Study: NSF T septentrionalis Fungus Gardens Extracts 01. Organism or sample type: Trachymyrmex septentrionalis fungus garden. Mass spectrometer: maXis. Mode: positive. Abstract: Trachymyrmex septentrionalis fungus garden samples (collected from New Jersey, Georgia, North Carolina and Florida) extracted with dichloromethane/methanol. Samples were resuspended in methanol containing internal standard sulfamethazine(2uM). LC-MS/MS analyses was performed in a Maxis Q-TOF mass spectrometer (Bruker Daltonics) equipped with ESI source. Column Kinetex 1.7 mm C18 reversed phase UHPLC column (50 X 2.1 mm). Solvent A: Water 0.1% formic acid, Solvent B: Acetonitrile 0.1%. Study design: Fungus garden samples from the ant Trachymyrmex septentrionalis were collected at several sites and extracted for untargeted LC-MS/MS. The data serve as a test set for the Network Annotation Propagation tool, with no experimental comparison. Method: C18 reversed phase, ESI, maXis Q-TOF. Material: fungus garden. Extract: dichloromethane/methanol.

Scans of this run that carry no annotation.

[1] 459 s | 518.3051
Large [above 20% of base peak]:
188.1424, 310.1786, 414.2406, 415.2454
Small [below 20%]:
189.1496, 228.1005, 229.1045, 308.2052, 336.1996, 353.6846, 391.2141, 434.1874, 518.3097

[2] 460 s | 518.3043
Large [above 20% of base peak]:
188.1438, 254.1169, 310.1830, 311.1847, 414.2410, 415.2433
Small [below 20%]:
184.0829, 188.1855, 193.1003, 204.0843, 228.1337, 245.1222, 247.0147, 316.1826, 353.2426, 369.2099, 377.2091, 388.0862

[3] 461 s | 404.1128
Large [above 20% of base peak]:
238.1364, 255.0853, 275.2378, 276.2389, 404.1099
Small [below 20%]:
167.9966, 205.1632, 211.1042, 223.1106, 237.1297, 265.0548, 266.0660, 299.1105, 303.1809, 326.0686, 370.1303, 371.1236, 402.3516

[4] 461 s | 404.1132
Large [above 20% of base peak]:
223.1114, 275.2348, 276.2382, 370.1264, 404.1102
Small [below 20%]:
183.0795, 191.1500, 192.1476, 208.0881, 238.1270, 253.0936, 256.0870, 265.0563, 266.0600, 300.0468, 320.2580, 358.1234, 371.1342

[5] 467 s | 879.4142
Large [above 20% of base peak]:
263.0654, 879.4053
Small [below 20%]:
205.1256, 211.0939, 229.1553, 257.2454, 260.1507, 305.0761, 321.1032, 322.0758, 347.1289, 377.1625, 411.2067, 463.2541, 476.2072, 514.2718, 594.3139, 704.5023

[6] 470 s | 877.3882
Large [above 20% of base peak]:
241.1056, 259.1171, 327.1433, 345.1544, 346.1634, 413.1777, 431.1893, 517.2313
Small [below 20%]:
255.1246, 265.1479, 273.1398, 341.1571, 342.1696, 414.1754, 499.2169, 874.4579, 874.8608, 875.4555

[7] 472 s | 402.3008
Large [above 20% of base peak]:
249.1269, 327.1763
Small [below 20%]:
192.0916, 206.0671, 207.0959, 208.1326, 221.0330, 225.1659, 257.1356, 282.1456, 325.2127, 329.2187, 332.2549, 352.2885, 399.3089, 399.3742, 400.3258, 400.3842

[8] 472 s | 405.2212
Large [above 20% of base peak]:
249.1265, 327.1758
Small [below 20%]:
221.0928, 221.1295, 250.1297, 328.1769

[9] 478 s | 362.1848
Large [above 20% of base peak]:
207.0738, 257.1245, 267.0893, 285.1047, 298.1591, 303.1178, 362.1840
Small [below 20%]:
185.0113, 193.0984, 203.0248, 234.1222, 248.1108, 305.1188, 312.1432, 314.3091, 331.0656, 359.1744, 360.3596

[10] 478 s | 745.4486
Large [above 20% of base peak]:
211.1331, 229.1451, 603.5347, 604.5369
Small [below 20%]:
193.1201, 195.0015, 265.2536, 308.2899, 311.2903, 329.2324, 339.1736, 357.1933, 439.2696, 457.2792, 575.5012, 589.5182, 590.5331, 605.5380

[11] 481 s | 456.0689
Large [above 20% of base peak]:
179.9929, 207.0046, 255.0954, 272.0554, 289.0824, 290.0868
Small [below 20%]:
181.0004, 182.0082, 191.9929, 208.0077, 209.0000, 228.0842, 256.1008, 257.1069, 273.0582, 291.0821, 312.9888

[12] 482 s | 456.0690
Large [above 20% of base peak]:
179.9928, 207.0042, 255.0945, 272.0564, 289.0824, 290.0865
Small [below 20%]:
180.9993, 182.0076, 191.9924, 208.0083, 209.0003, 228.0832, 256.1002, 257.1086, 273.0598, 291.0834, 312.9933
